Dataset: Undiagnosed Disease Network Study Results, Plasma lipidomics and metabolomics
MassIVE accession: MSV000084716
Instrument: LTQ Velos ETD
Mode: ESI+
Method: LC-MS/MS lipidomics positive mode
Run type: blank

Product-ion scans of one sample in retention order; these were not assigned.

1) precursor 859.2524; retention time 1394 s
m/z	Intensität
799.6505	999
841.7700	851
840.8965	818
798.7355	379
729.2457	294
771.3036	280
815.2791	258
823.1883	231
781.8326	206
801.5123	189
603.2945	175
713.5212	166
685.5836	150
774.3266	142

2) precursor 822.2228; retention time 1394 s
m/z	Intensität
357.0687	999
355.0708	552
356.0715	515
149.0452	491
221.0851	480
283.0490	354
281.0519	343
358.0687	328
359.0652	276
223.0814	266
299.0624	257
301.0594	231
282.0523	229
417.0360	226

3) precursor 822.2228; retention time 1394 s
m/z	Intensität
357.0860	999
355.0895	549
356.1303	521
358.1196	414
359.0945	303
283.0880	215
505.2101	172
507.1683	158
506.1858	144
281.0820	140
282.0751	127
431.1320	97
432.1044	79
804.6920	77

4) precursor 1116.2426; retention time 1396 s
m/z	Intensität
1010.2510	999
994.2264	417
1100.2070	283
1009.3727	271
1082.3572	235
1068.2902	177
920.2686	138
1084.3663	111
993.2198	77
980.2605	66
1099.0465	62
1081.5457	57
919.2175	53
1029.2069	52

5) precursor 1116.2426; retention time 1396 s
m/z	Intensität
1009.1920	999
993.2209	436
1081.1780	254
1099.0459	237
919.2153	130
1067.2380	113
1083.2107	75
1097.8502	72
979.2849	58
355.0446	57
429.1357	47
1007.4693	44
371.1672	43
905.1011	42

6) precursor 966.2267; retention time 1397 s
m/z	Intensität
668.9568	999
149.0452	811
221.0848	714
594.9377	610
534.9709	493
460.9521	337
225.0433	261
239.0953	227
281.0514	216
299.0623	196
400.9850	189
147.0659	139
167.0557	119
475.0042	116

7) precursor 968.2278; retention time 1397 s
m/z	Intensität
149.0453	999
670.9556	955
221.0850	736
596.9366	548
536.9695	351
669.9570	344
225.0436	300
668.9578	269
239.0955	261
595.9384	237
534.9715	230
594.9382	211
147.0660	205
281.0516	197

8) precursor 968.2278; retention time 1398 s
m/z	Intensität
935.3009	999
951.2947	745
934.5656	301
950.4649	227
847.2076	90

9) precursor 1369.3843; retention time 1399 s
m/z	Intensität
1335.3054	999
1334.4668	625
429.1641	406
355.1369	309
357.2072	265
356.0867	263
503.1685	164
504.2261	149
431.3545	127
446.9431	113
1318.4664	110
325.3243	99
430.0067	87
341.0943	84

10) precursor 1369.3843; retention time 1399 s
m/z	Intensität
1334.2017	999
355.1139	297
429.1298	197
1332.9906	161
430.0154	154
1317.4988	101
356.1053	90
874.0760	89
371.1550	86
341.0557	71
503.1766	67
325.0224	55
504.2922	55
578.1141	53

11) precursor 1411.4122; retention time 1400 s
m/z	Intensität
734.7443	999
869.5422	828
1392.7146	716
1065.3712	411
1048.7214	385
1322.0854	349
1391.2876	300
1190.6713	296
998.2117	277
1015.4667	261
1109.8875	257
1038.8688	229
1379.4836	188
1323.2765	181

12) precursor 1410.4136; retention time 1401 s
m/z	Intensität
1410.4288	999
1322.0917	779
1248.2891	723
1392.2296	546
1325.5166	524
857.8167	483
1393.1014	415
1374.2454	287
1010.9945	273
1352.6261	219
1201.6744	210
1251.1250	200
940.8907	190
1317.0620	190

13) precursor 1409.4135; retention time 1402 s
m/z	Intensität
1391.7704	999
1320.9067	811
1365.2723	548
964.6367	435
1390.8448	421
1349.2267	398
1373.9041	331
908.7335	310
1139.4313	297
1372.3453	291
1375.6326	289
1351.8956	286
1302.8936	283
1351.2170	271

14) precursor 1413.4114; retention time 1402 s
m/z	Intensität
1325.1656	999
714.5283	320
1397.3378	294
1323.0022	241
1378.3584	230
1259.5183	230
1284.9747	197
1383.2322	185
1350.9639	182
1037.7209	175
1327.1790	171
1395.2625	166
1249.2079	165
1057.1326	165

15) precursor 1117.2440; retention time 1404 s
m/z	Intensität
1070.2869	999
982.2390	559
1086.3378	355
1084.2885	280
1102.2769	244
1012.2422	240
1069.5739	217
981.2354	199
996.3796	150
1085.6565	135
908.2405	91
894.1309	77
1101.1238	73
980.4633	58

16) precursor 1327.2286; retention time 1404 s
m/z	Intensität
1277.0923	999
1293.2288	746
1189.2690	211
1221.2556	157
1205.1488	130
1292.3510	123
1268.1924	72
1298.6899	60
1295.6146	50
1101.0822	47
1202.7749	47
1239.9658	43
1275.5695	42
1310.3217	42

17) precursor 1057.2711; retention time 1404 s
m/z	Intensität
951.2871	999
935.3986	652
355.1721	297
1041.2307	274
934.5917	238
371.0199	233
950.4580	167
1040.0653	167
429.2346	148
357.1653	141
445.0509	139
447.1397	130
431.2296	130
949.3581	126

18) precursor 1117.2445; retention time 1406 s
m/z	Intensität
1011.3025	999
1083.2197	828
981.3527	757
1069.2482	678
1085.4528	302
995.4290	254
1010.5986	220
1101.3403	213
907.2941	184
980.3113	147
1100.0275	134
1009.5228	131
893.1862	123
994.7743	99

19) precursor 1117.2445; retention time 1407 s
m/z	Intensität
1010.3003	999
1068.1830	939
1082.3342	690
980.1863	442
1084.3738	281
994.2242	277
1009.4667	257
1100.2078	241
1081.5402	150
1083.6028	138
1099.0599	115
892.0490	102
979.4683	97
906.2662	74

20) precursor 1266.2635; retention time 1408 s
m/z	Intensität
1232.1080	999
1216.1978	970
1128.1899	251
1144.3873	115
1249.3475	105
1160.3767	99
1215.1495	82
1142.3495	81
1232.9105	76
1179.5022	75
1040.2104	75
1216.8423	73
1159.6917	72
1218.6835	67

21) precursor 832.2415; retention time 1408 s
m/z	Intensität
355.0705	999
299.0621	406
221.0844	406
281.0515	383
149.0449	306
359.0288	244
341.0198	229
285.0099	214
415.0364	198
225.0443	162
239.0953	162
267.0006	88
333.2697	68
441.1861	68

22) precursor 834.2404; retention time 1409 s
m/z	Intensität
355.0710	999
357.0687	693
221.0850	665
149.0452	537
281.0517	522
356.0716	522
299.0624	442
225.0435	267
285.0102	261
239.0954	231
341.0184	231
283.0489	223
417.0360	202
359.0292	200

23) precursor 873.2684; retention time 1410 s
m/z	Intensität
855.7239	999
856.7422	601
813.7078	394
854.8651	279
838.7908	259
812.9498	223
815.0535	209
773.0846	208
741.2325	172
630.8651	170
785.8015	169
687.6841	161
591.6161	160
553.3878	153

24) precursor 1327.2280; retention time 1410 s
m/z	Intensität
1220.2052	999
1276.2341	881
1292.2157	768
1204.2393	731
1188.1987	395
1203.2196	237
1100.1561	216
1219.1899	213
1202.1547	181
1130.0573	140
1290.8278	115
1308.9963	92
1114.2797	92
1275.0548	85

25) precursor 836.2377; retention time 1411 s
m/z	Intensität
357.0683	999
221.0847	560
355.0706	540
149.0452	500
356.0714	479
358.0681	357
281.0515	331
283.0486	323
299.0626	301
223.0811	277
301.0593	265
222.0848	236
282.0522	231
343.0170	225

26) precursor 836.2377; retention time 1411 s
m/z	Intensität
357.0998	999
355.1229	560
356.1304	546
358.0851	404
359.0931	295
505.1137	185
283.0275	164
819.2419	159
281.0415	152
507.1494	136
506.1808	126
431.1005	104
282.0179	96
432.2583	77

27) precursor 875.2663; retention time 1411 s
m/z	Intensität
858.0901	999
858.7706	699
439.4649	561
818.4460	505
871.5767	498
614.6404	416
487.2754	395
555.6620	386
747.4655	361
626.6358	351
429.3294	348
817.7411	328
437.2155	315
661.3452	312

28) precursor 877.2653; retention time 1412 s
m/z	Intensität
859.9231	999
789.7188	752
577.5848	642
817.6368	578
859.2326	446
849.9677	363
594.8536	362
603.6556	357
648.6765	327
782.8914	289
833.3438	269
816.6599	232
605.7140	229
847.7253	218

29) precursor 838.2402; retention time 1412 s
m/z	Intensität
357.0959	999
359.0894	727
358.0813	717
356.1249	364
355.1232	256
360.0699	225
283.0707	213
507.1287	200
821.3045	167
433.1309	137
284.0760	124
361.0747	122
506.1859	116
431.1552	116

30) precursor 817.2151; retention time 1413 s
m/z	Intensität
728.9241	999
594.9338	201
534.9704	161
184.0736	145
798.5748	144
802.7982	138
400.9882	116
579.9105	113
721.9968	113
265.8328	111
92.0287	100
367.0356	97
367.1309	95
615.2770	93

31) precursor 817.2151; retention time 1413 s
m/z	Intensität
729.0471	999
799.7010	739
595.0853	533
798.9461	531
757.6345	400
800.8287	240
757.0031	204
687.4132	188
685.6123	161
535.1668	141
781.3666	139
703.7422	117
759.4493	112
643.3276	103

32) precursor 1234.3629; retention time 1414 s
m/z	Intensität
1186.2906	999
429.1743	502
1185.1702	332
430.2924	291
355.1407	274
1174.9945	177
504.2440	172
1200.4999	132
1218.9565	130
1145.4845	128
1006.4372	114
369.2473	105
980.0025	105
1198.3096	103

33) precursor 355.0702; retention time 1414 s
m/z	Intensität
267.0777	999
285.0417	359
269.0171	106
339.1147	77

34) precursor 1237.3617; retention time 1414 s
m/z	Intensität
1188.3987	999
1202.3209	743
1187.3164	267
1219.7821	223
1201.1486	173
430.1701	142
1186.3634	137
1177.1796	136
431.1533	136
1178.0352	122
949.3904	118
355.2148	116
504.2373	113
432.2007	95

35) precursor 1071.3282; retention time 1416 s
m/z	Intensität
371.0470	999
445.1259	881
355.0663	793
446.1426	653
429.0894	547
447.1211	539
341.0197	483
373.1003	440
372.1051	402
357.0424	375
356.0924	307
431.1808	302
430.0764	275
520.1880	242

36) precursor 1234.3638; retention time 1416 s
m/z	Intensität
1185.2699	999
503.2659	369
355.0349	345
1199.3773	307
429.0191	265
1215.9742	249
445.1873	230
1050.7976	223
1184.1627	204
1112.7991	192
1114.2073	177
1174.0432	161
1149.1334	153
1145.9915	142

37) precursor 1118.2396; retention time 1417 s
m/z	Intensität
1011.1453	999
1083.3640	485
1101.5266	381
1030.2178	379
1082.1707	363
1099.8800	360
995.2881	287
1057.7820	250
372.1530	221
1058.8746	187
355.1511	176
1069.3796	164
956.2716	161
1078.1461	151

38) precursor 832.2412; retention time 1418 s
m/z	Intensität
355.0706	999
221.0847	422
281.0515	408
299.0623	371
149.0451	291
415.0373	235
341.0184	228
285.0100	213
359.0288	205
225.0434	177
239.0953	155
400.9852	126
266.9996	94
344.9774	84

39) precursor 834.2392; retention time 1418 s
m/z	Intensität
355.0708	999
357.0687	639
221.0849	583
149.0451	567
281.0516	513
356.0713	478
299.0623	398
225.0431	264
359.0287	216
239.0954	211
283.0485	202
285.0100	201
341.0185	184
282.0517	179

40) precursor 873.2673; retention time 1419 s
m/z	Intensität
856.0201	999
855.0861	455
812.6907	304
837.7858	265
813.5936	238
266.2466	229
473.1888	216
656.5909	186
829.5570	176
395.2401	170
517.3846	167
809.6799	166
687.1188	133
848.6760	132

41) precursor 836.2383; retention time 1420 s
m/z	Intensität
357.0682	999
355.0702	584
221.0848	579
356.0714	451
149.0451	429
299.0626	342
281.0520	315
223.0811	304
283.0490	299
359.0641	281
358.0685	280
301.0596	277
282.0515	258
222.0852	244

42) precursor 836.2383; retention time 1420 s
m/z	Intensität
357.0778	999
355.0861	568
356.0876	508
358.0757	458
359.1335	341
819.1920	218
505.1548	199
283.0393	181
431.0612	175
507.1501	169
281.0980	115
282.0139	115
506.0635	109
504.1078	83

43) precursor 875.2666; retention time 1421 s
m/z	Intensität
856.8500	999
815.4114	779
857.7845	669
360.3938	609
858.8450	561
536.1896	477
785.8653	475
592.6234	411
603.7848	404
589.3862	377
848.7948	357
751.0319	345
551.6876	332
465.4494	309

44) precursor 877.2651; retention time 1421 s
m/z	Intensität
859.8299	999
577.6244	523
578.6744	500
789.0796	482
858.6783	377
860.9288	360
790.0198	358
603.6864	334
817.7487	332
864.4519	303
747.5950	302
532.4839	258
401.0112	247
819.2462	235

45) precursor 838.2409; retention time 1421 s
m/z	Intensität
357.0684	999
359.0652	597
358.0686	548
149.0451	490
283.0490	485
356.0707	409
221.0847	372
223.0813	355
301.0598	311
355.0701	257
151.0421	240
419.0327	224
222.0850	221
281.0513	212

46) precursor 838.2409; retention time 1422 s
m/z	Intensität
357.0996	999
359.0841	700
358.1147	682
356.0954	381
283.1217	249
821.4818	231
355.0870	227
507.2427	196
820.7007	194
360.0720	194
791.7468	146
284.0652	145
281.0457	136
282.1559	123

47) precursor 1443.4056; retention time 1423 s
m/z	Intensität
1409.2609	999
1408.1113	386
429.1096	299
355.1052	261
503.1512	191
430.1686	185
1407.0179	142
431.0934	131
357.1136	95
505.1433	86
341.0904	86
504.1696	74
1356.0250	71
371.0468	59

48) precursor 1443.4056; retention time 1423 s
m/z	Intensität
1408.3917	999
429.1723	494
355.0628	386
1406.9159	333
503.1191	262
504.2470	249
430.1385	247
1407.7275	159
1392.3124	148
341.0424	145
356.0396	124
445.2115	122
1355.0671	74
359.0445	66

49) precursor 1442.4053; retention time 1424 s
m/z	Intensität
1407.4683	999
429.1408	662
355.0531	651
1406.8656	643
503.2244	415
1405.9247	405
1354.1683	181
341.0610	141
371.1623	127
325.1129	97
1220.1973	75
445.3067	72
1390.9021	71
577.2155	69

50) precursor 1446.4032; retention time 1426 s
m/z	Intensität
1411.5995	999
1410.9115	663
1410.1427	499
355.1264	262
430.1695	244
429.1717	226
506.3118	164
341.0746	160
578.2217	155
1395.0468	141
431.0902	126
503.4919	120
356.2420	118
504.2427	112

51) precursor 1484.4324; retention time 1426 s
m/z	Intensität
1425.4541	999
1124.8970	683
1341.3728	666
1243.2086	421
1452.3154	362
1395.2488	357
1397.2599	307
1437.1389	292
1467.6377	269
1239.2053	241
1447.1265	205
447.4228	149

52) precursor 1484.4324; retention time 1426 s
m/z	Intensität
1040.0215	999
1467.6412	958
1278.0618	735
685.2646	373
1396.3571	269
1466.3687	236
1394.6959	233
1449.7631	226
634.3398	209
1247.9247	199

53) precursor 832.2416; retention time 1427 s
m/z	Intensität
355.0710	999
221.0850	452
281.0518	412
299.0626	358
149.0453	312
415.0379	237
341.0187	232
285.0104	210
359.0294	196
225.0436	175
239.0956	156
400.9856	110
344.9773	90
266.9998	77

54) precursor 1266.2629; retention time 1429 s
m/z	Intensität
1216.4014	999
1232.3713	503
1231.5383	372
1207.1417	320
1179.0542	312
1215.6520	293
1144.0873	259
1127.4990	237
1160.4852	233
1223.8705	163
1204.4401	162
1236.2472	159
1248.9369	151
1180.0032	148

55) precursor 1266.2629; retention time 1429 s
m/z	Intensität
1215.1924	999
1231.1995	492
1178.1606	430
1249.0879	369
1178.9780	308
1159.0819	236
1143.1842	229
1248.1586	222
984.7977	206
1203.2018	177
1207.0305	167
1233.1256	165
1127.0787	157
1069.2764	156

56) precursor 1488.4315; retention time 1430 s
m/z	Intensität
1452.4390	999
1384.2910	921
1470.2615	839
1453.3802	722
1282.3306	596
1472.2950	524
1395.8860	462
1222.6234	417
1007.0568	397
897.3812	394
1400.2679	390
986.0850	387
1201.1586	374
1447.7119	351

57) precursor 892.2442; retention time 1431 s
m/z	Intensität
355.0710	999
341.0188	796
359.0293	713
221.0850	616
281.0517	466
149.0453	444
225.0435	383
299.0625	375
429.0897	319
285.0102	311
239.0955	223
415.0377	191
400.9860	174
266.9997	109

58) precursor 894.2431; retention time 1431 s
m/z	Intensität
355.0707	999
221.0848	871
341.0182	747
359.0291	685
149.0452	678
281.0515	566
357.0684	532
225.0434	511
356.0714	499
299.0624	493
342.0188	366
343.0168	363
285.0099	358
361.0265	354

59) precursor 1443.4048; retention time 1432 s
m/z	Intensität
1408.8677	999
1356.1122	407
429.2241	390
1409.5537	382
355.1386	290
503.0575	224
1393.1145	219
1272.2025	199
431.2101	145
1426.2520	139
357.1642	134
873.4624	133
430.4041	128
1399.4446	125

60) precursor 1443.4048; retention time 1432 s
m/z	Intensität
1355.0028	999
429.1091	692
1355.8967	466
1425.1292	319
1408.4469	295
1429.2021	282
355.1733	254
1339.4277	179
503.2364	163
430.1400	161
1255.2424	158
1367.5798	141
1244.7949	141
1407.5182	133
